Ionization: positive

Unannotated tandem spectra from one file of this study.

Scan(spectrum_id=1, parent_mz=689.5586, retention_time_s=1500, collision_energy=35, peak_list=[(503.3049,0.64),(504.3082,0.39),(505.3109,0.04),(566.4892,0.10),(578.3796,0.08),(612.4722,0.05),(634.4428,0.10),(671.4977,0.05),(671.5478,1.00),(672.4950,0.04),(672.5512,0.20)])

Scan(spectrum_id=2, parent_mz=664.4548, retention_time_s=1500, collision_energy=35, peak_list=[(540.4750,1.00),(541.3855,0.14),(541.4774,0.23)])

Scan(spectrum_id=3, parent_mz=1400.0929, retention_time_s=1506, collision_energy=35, peak_list=[(528.4753,0.25),(652.4679,0.42),(653.4715,0.06),(711.5415,1.00),(712.5445,0.21)])

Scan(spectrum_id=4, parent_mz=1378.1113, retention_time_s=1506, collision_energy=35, peak_list=[(689.5595,1.00),(690.5627,0.25),(872.6255,0.51),(873.6288,0.18)])

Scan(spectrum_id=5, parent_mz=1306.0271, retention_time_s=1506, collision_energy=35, peak_list=[(528.4753,0.13),(529.4784,0.05),(652.4678,0.21),(653.4710,0.07),(711.5413,1.00),(712.5444,0.42)])

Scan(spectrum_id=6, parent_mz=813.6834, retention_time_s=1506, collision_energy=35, peak_list=[(631.5054,0.13),(755.4978,1.00),(795.6734,0.26),(796.6757,0.06)])

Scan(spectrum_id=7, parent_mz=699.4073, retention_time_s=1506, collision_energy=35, peak_list=[(291.2305,0.05),(311.2927,0.07),(417.3714,0.04),(447.2577,0.10),(573.3989,1.00),(574.4871,0.15),(575.4912,0.04),(598.3274,0.06),(639.3615,0.08),(640.3650,0.05),(641.3785,0.17),(699.4062,0.38)])

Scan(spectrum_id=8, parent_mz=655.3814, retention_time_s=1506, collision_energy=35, peak_list=[(403.2314,0.11),(459.2789,0.07),(529.3727,1.00),(530.4809,0.08),(554.3009,0.06),(599.2528,0.10),(637.3914,0.04),(655.3813,0.10)])

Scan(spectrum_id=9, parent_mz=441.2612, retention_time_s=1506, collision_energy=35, peak_list=[(209.1170,0.04),(287.2367,0.05),(291.2318,0.06),(315.1800,1.00),(316.1834,0.09)])

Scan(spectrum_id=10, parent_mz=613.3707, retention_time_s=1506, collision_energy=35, peak_list=[(301.1408,0.26),(335.2190,1.00),(336.2223,0.10),(353.2296,0.08),(413.2296,0.09),(485.2505,0.08),(501.2454,0.26)])

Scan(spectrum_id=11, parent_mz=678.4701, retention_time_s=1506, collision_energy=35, peak_list=[(291.2317,0.13),(335.2574,0.06),(422.2296,0.14),(440.2397,0.05),(478.3292,0.10),(489.3553,0.05),(490.3587,0.04),(495.4038,0.07),(496.3394,0.27),(505.3503,0.07),(506.3533,0.04),(535.3109,0.08),(551.3549,0.05),(617.4251,0.05),(661.4520,1.00),(662.4555,0.28)])

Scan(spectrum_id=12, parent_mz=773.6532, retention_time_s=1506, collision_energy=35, peak_list=[(385.2740,0.18),(390.2765,0.42),(391.2805,0.04),(502.3291,0.06),(549.2961,0.07),(633.5246,0.15),(649.5161,1.00),(650.5197,0.34),(730.4861,0.06),(731.4972,0.07),(755.5766,0.08),(755.6427,0.79),(756.5554,0.04),(756.6447,0.21),(758.5687,0.09)])

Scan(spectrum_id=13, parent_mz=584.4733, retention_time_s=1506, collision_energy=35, peak_list=[(315.1799,0.05),(371.2273,1.00),(372.2307,0.08),(441.3207,0.21),(567.4525,0.09)])

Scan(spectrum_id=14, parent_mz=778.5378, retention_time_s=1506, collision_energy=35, peak_list=[(294.3144,0.09),(295.3182,0.05),(361.2727,0.04),(385.2731,0.11),(386.2760,0.18),(387.2884,0.17),(392.2915,0.54),(393.2947,0.27),(394.2974,0.05),(418.3071,0.17),(592.3612,0.06),(637.5540,0.16),(652.5993,0.05),(653.5425,0.12),(653.6019,0.76),(654.5478,0.08),(654.6119,1.00),(655.6173,0.12),(711.5404,0.15),(718.4500,0.07),(719.5011,0.44),(720.5019,0.06),(759.5523,0.04),(760.5595,0.07)])

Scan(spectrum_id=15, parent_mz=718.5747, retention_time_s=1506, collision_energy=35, peak_list=[(478.3288,0.13),(534.3842,0.05),(535.3873,0.09),(577.5166,0.08),(658.3768,0.23),(659.3799,1.00),(660.3836,0.11)])

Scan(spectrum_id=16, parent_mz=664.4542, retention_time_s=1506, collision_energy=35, peak_list=[(277.2166,0.16),(291.2323,0.12),(292.2357,0.14),(294.2431,0.10),(321.2423,0.07),(335.2582,0.11),(336.2622,0.09),(339.2895,0.08),(367.2261,0.09),(369.3518,0.08),(380.1836,0.42),(398.1941,0.19),(481.3881,0.28),(492.2901,0.10),(506.3600,0.24),(511.3388,0.37),(512.3440,0.18),(524.3704,0.76),(535.3120,0.08),(540.3736,0.08),(540.4134,0.12),(540.4746,0.55),(541.3852,0.70),(541.4818,0.10),(551.3270,0.11),(552.3319,0.22),(607.3911,0.28),(608.3946,0.31),(617.4257,0.17),(618.4290,0.40),(619.4319,0.22),(634.5549,0.13),(645.4810,0.13),(647.4351,1.00),(647.4974,0.09),(648.4405,0.28)])

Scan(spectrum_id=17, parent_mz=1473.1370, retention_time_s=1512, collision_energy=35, peak_list=[(689.5595,0.49),(690.5630,0.12),(783.5729,0.05),(784.5849,1.00),(785.5885,0.20),(798.6008,0.08),(967.6509,0.80),(968.6541,0.30)])

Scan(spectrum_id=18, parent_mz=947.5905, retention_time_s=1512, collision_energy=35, peak_list=[(595.3290,0.01),(683.3816,0.01),(861.4808,0.03),(947.5903,1.00)])

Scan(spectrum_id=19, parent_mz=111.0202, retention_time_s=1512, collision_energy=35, peak_list=[(68.0495,0.02),(69.0448,0.03),(70.0651,0.01),(78.9988,0.09),(82.0650,0.06),(83.0491,0.08),(83.0603,0.02),(83.0855,0.02),(87.0040,0.09),(88.0042,0.18),(93.0697,0.02),(97.0095,0.10),(99.0135,0.08),(100.0121,0.30),(109.0193,0.04),(111.0202,1.00)])

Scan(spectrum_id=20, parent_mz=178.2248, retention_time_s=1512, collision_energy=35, peak_list=[(89.0595,0.05),(95.0853,0.04),(119.0853,0.06),(121.1010,0.08),(135.1167,0.04),(137.0821,0.76),(137.9640,0.62),(150.0912,0.05),(155.0000,0.07),(155.9746,1.00),(161.1324,0.18)])

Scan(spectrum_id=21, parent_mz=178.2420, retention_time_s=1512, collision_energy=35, peak_list=[(136.0870,0.08),(137.0822,1.00),(137.9642,0.10),(155.9747,0.09),(161.0822,0.07),(161.1325,0.10)])

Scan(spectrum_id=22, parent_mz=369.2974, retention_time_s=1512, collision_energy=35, peak_list=[(133.0856,0.05),(173.0783,0.18),(227.1277,1.00),(351.2681,0.06),(353.2689,0.31),(369.2974,0.92)])

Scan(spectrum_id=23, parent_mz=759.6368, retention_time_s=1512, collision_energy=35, peak_list=[(291.2298,0.07),(335.2559,0.06),(417.3707,0.07),(491.2835,0.15),(529.3711,0.05),(547.3311,0.14),(573.3985,0.05),(617.4246,1.00),(635.5376,0.06),(636.5668,0.08),(682.5523,0.04),(741.6257,0.89),(742.6292,0.21),(743.5637,0.48)])

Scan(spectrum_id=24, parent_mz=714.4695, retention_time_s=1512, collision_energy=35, peak_list=[(283.2625,0.17),(337.2734,0.08),(345.2396,0.10),(378.2759,0.18),(496.3401,0.05),(530.4808,0.05),(531.4016,0.08),(573.4025,0.04),(573.4865,0.60),(574.4910,0.15),(591.4747,0.07),(653.4697,0.16),(654.4731,1.00),(655.3925,0.39),(655.4721,0.40),(656.3968,0.09),(656.4740,0.06),(697.5100,0.07)])

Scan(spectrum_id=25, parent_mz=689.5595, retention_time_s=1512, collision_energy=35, peak_list=[(503.3059,0.14),(504.3094,0.09),(548.5417,0.16),(549.4886,0.09),(549.5439,0.04),(565.3850,0.16),(566.3902,0.05),(566.4907,1.00),(612.4745,0.05),(630.3411,0.06),(671.5006,0.04),(671.5494,1.00),(672.5525,0.25)])

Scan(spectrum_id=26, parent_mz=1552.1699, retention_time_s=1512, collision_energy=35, peak_list=[(744.5540,0.07),(758.5690,0.05),(760.5826,0.05),(766.5759,1.00),(767.5793,0.25),(768.5892,0.42),(769.5934,0.10),(780.5932,0.09),(784.5845,0.39),(785.5881,0.14),(786.6005,0.87),(787.6041,0.17),(792.5900,0.07),(793.5951,0.04),(798.5993,0.05),(800.6159,0.11),(806.5671,0.05),(808.5820,0.20),(969.6665,0.06)])

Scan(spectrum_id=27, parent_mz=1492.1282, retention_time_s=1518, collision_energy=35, peak_list=[(686.4364,0.07),(711.5422,0.07),(734.5696,0.98),(735.5732,0.22),(748.5855,0.12),(757.5545,0.06),(757.6224,0.07),(758.5682,1.00),(759.5717,0.14),(772.5845,0.10),(784.5855,0.06),(785.5891,0.07),(804.5498,0.09),(806.5683,0.05),(828.5518,0.09),(917.6356,0.12),(918.6391,0.09),(941.6345,0.04)])

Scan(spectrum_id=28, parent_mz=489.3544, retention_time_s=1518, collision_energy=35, peak_list=[(250.2526,0.11),(252.2680,0.04),(261.1478,0.11),(267.1327,0.06),(269.1480,0.06),(280.2627,0.17),(317.1856,0.04),(339.2888,0.10),(359.2056,0.14),(360.2097,0.08),(375.2520,0.05),(400.9841,0.43),(401.9844,0.11),(418.9946,0.59),(419.9940,0.15),(429.2817,0.07),(435.3252,0.04),(443.3257,0.07),(444.3539,0.06),(445.3019,0.06),(445.3305,0.04),(445.3639,0.38),(446.3652,0.10),(453.3354,0.13),(453.3715,0.09),(470.4062,0.07),(471.3421,1.00),(471.3830,0.07),(471.4136,0.06),(472.3342,0.67),(473.3400,0.07)])

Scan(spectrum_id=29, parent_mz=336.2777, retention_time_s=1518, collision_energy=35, peak_list=[(184.0733,1.00),(185.0768,0.05),(250.2528,0.53),(251.2562,0.09),(256.2634,0.11),(308.2464,0.06),(315.2542,0.06)])

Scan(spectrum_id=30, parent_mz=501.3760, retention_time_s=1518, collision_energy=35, peak_list=[(359.2063,0.03),(485.3472,0.34),(501.3763,1.00)])

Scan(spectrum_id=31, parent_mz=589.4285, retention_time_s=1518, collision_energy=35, peak_list=[(277.2156,0.01),(291.2319,0.01),(447.2582,0.02),(571.4333,0.01),(573.3995,0.17),(589.4283,1.00)])

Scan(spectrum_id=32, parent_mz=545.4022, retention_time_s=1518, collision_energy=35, peak_list=[(403.2321,0.02),(487.2796,0.02),(527.4090,0.01),(529.3732,0.23),(545.4022,1.00)])

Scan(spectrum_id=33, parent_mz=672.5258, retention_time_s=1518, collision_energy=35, peak_list=[(285.2788,0.06),(329.3050,0.07),(403.2325,0.05),(459.2799,0.14),(529.3733,0.25),(530.3769,0.04),(611.4725,0.04),(613.3470,0.06),(655.4995,1.00),(656.5027,0.19)])

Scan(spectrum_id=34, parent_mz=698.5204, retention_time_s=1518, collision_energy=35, peak_list=[(241.1431,0.08),(259.1537,0.09),(259.2054,0.13),(277.2160,0.82),(278.2192,0.08),(295.2264,0.67),(296.2298,0.07),(333.2422,0.18),(351.2525,1.00),(352.2561,0.12),(369.2631,0.50),(370.2666,0.06),(489.3573,0.10),(507.3679,0.08),(515.3720,0.36),(516.3744,0.07),(517.3519,0.18),(533.3837,0.28),(534.3878,0.06),(535.3629,0.43),(536.3659,0.09),(543.3677,0.10),(553.3739,0.17),(561.3777,0.08),(573.4855,0.25),(574.4886,0.35),(627.4617,0.57),(628.4652,0.13),(638.4512,0.12),(639.3608,0.61),(640.3634,0.14),(645.4721,0.70),(646.4752,0.19),(663.4822,0.39),(681.4935,0.26),(682.4972,0.07)])

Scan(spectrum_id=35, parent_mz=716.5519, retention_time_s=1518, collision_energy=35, peak_list=[(285.2786,0.05),(329.3050,0.05),(447.2590,0.08),(503.3062,0.15),(573.3997,0.52),(574.4029,0.08),(575.5035,0.16),(655.4998,0.05),(657.3732,0.08),(699.5268,1.00),(700.5301,0.19)])

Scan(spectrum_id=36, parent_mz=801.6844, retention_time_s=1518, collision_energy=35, peak_list=[(617.4540,0.07),(618.4571,0.43),(619.4649,0.11),(619.4683,0.04),(677.4756,0.14),(677.5455,0.25),(678.5495,0.05),(741.4456,0.11),(742.4497,1.00),(743.4536,0.17),(743.4569,0.06),(783.5740,0.08),(783.6741,0.43),(784.5846,0.39),(784.6755,0.10)])

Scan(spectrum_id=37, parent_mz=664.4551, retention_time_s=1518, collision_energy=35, peak_list=[(227.2006,0.81),(228.2038,0.06),(277.2163,0.07),(325.1582,0.06),(325.2138,0.08),(343.1691,0.06),(345.1851,0.09),(380.1830,0.30),(398.1940,0.12),(433.2924,0.05),(481.3889,0.22),(502.3294,0.11),(503.3325,0.06),(504.3440,0.13),(506.3602,0.30),(507.3633,0.06),(511.3394,0.13),(512.3430,0.05),(522.3084,0.07),(522.8122,0.05),(524.3709,0.57),(525.3747,0.09),(535.3106,0.05),(540.4751,1.00),(541.3868,0.29),(541.4782,0.22),(551.3294,0.16),(552.3312,0.15),(553.3872,0.11),(605.1950,0.22),(607.3908,0.17),(608.3947,0.28),(617.4249,0.10),(618.4288,0.06),(647.4369,0.59),(648.4397,0.18)])

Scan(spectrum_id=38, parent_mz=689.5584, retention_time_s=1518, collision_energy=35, peak_list=[(222.0890,0.18),(240.0988,0.04),(309.1902,0.06),(341.1229,0.07),(354.1305,0.06),(406.2332,0.05),(415.2528,0.05),(459.2795,0.05),(465.2492,0.05),(478.2555,0.09),(503.3055,1.00),(504.3089,0.52),(505.3094,0.10),(505.3521,0.06),(506.3571,0.10),(549.4871,0.10),(565.3783,0.06),(566.4908,0.24),(578.3811,0.42),(579.3841,0.09),(592.3981,0.13),(617.4258,0.06),(630.3456,0.22),(631.3484,0.05),(634.4425,0.45),(635.4479,0.18),(646.4439,0.05),(660.4605,0.07),(671.4928,0.06),(671.5480,0.73),(672.4937,0.06),(672.5507,0.20),(673.4886,0.06),(674.4733,0.05)])

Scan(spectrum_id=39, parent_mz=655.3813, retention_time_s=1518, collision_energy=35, peak_list=[(311.2944,0.05),(359.2060,0.10),(369.3367,0.05),(403.2325,0.11),(415.2533,0.05),(459.2799,0.04),(485.3470,0.24),(514.2704,0.06),(529.3731,1.00),(530.3779,0.04),(530.3863,0.04),(530.4827,0.16),(531.4018,0.55),(532.4065,0.10),(554.3010,0.12),(555.3052,0.04),(569.2737,0.04),(597.3542,0.04),(599.2523,0.06),(624.6056,0.06),(636.6282,0.07),(637.3906,0.07)])

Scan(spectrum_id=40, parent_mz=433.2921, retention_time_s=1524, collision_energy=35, peak_list=[(155.0679,0.09),(165.0912,0.06),(166.0944,0.08),(171.0629,0.10),(199.0940,0.04),(206.1260,0.04),(293.1359,1.00),(294.1395,0.05),(301.1257,0.05),(305.1572,0.05),(307.0942,0.05),(307.1151,0.05),(331.1732,0.04),(333.1676,0.11),(345.1521,0.24),(359.1677,0.04),(375.1989,0.32),(389.1782,0.17),(389.2296,0.04),(397.3462,0.06),(414.3440,0.08),(415.2536,0.42),(415.3208,0.19),(415.3569,0.52),(416.2568,0.28),(416.3610,0.04),(433.2925,0.49)])
